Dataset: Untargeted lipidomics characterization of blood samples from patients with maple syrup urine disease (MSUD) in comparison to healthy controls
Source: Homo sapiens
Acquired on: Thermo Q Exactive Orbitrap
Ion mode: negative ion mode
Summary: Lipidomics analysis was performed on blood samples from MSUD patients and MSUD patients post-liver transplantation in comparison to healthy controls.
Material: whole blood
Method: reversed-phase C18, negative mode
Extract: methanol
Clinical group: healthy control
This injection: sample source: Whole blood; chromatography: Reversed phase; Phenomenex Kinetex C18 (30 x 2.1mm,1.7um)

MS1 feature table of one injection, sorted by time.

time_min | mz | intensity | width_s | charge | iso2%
3.65 | 821.634 | 4.3e4 | 13 | - | -
3.65 | 953.745 | 4.0e4 | 7 | - | -
3.65 | 135.894 | 3.6e4 | 9 | - | -
3.66 | 136.890 | 8.9e4 | 14 | - | -
3.66 | 907.715 | 7.0e4 | 6 | - | -
3.67 | 1044.838 | 1.1e5 | 4 | 1 | -
3.67 | 957.776 | 9.2e4 | 3 | - | -
3.67 | 837.648 | 5.4e4 | 2 | - | -
3.67 | 762.699 | 5.3e4 | 2 | - | -
3.68 | 670.629 | 2.2e5 | 2 | 1 | 41
3.68 | 994.822 | 1.2e5 | 2 | 1 | -
3.68 | 698.651 | 9.2e4 | 4 | - | -
3.68 | 634.651 | 8.8e4 | 2 | - | -
3.68 | 1080.838 | 4.9e4 | 2 | - | -
3.68 | 907.761 | 4.4e4 | 2 | - | -
3.69 | 933.776 | 2.2e5 | 3 | 1 | 21
3.69 | 507.515 | 7.1e4 | 3 | - | -
3.69 | 874.668 | 5.8e4 | 13 | - | -
3.69 | 421.203 | 4.9e4 | 16 | - | -
3.69 | 906.706 | 4.6e4 | 2 | - | -
3.69 | 956.764 | 3.9e4 | 3 | - | -
3.69 | 673.563 | 3.8e4 | 4 | - | -
3.69 | 674.220 | 3.4e4 | 10 | - | -
3.70 | 641.573 | 2.2e5 | 10 | 1 | 17
3.70 | 750.699 | 1.2e5 | 2 | 1 | -
3.70 | 1082.853 | 1.2e5 | 2 | 1 | -
3.70 | 959.794 | 8.5e4 | 4 | - | -
3.70 | 717.614 | 8.0e4 | 10 | - | -
3.70 | 704.569 | 6.1e4 | 10 | - | -
3.70 | 909.727 | 5.0e4 | 8 | - | -
3.70 | 716.648 | 4.8e4 | 3 | - | -
3.70 | 841.580 | 4.6e4 | 20 | - | -
3.70 | 858.757 | 3.5e4 | 2 | - | -
3.70 | 700.482 | 2.7e4 | 7 | - | -
3.70 | 958.786 | 2.5e4 | 2 | - | -
3.70 | 847.645 | 9.2e4 | 16 | - | -
3.70 | 782.725 | 6.2e4 | 3 | - | -
3.70 | 687.579 | 4.7e4 | 5 | - | -
3.70 | 885.550 | 3.1e4 | 5 | - | -
3.71 | 445.369 | 1.2e5 | 5 | - | -
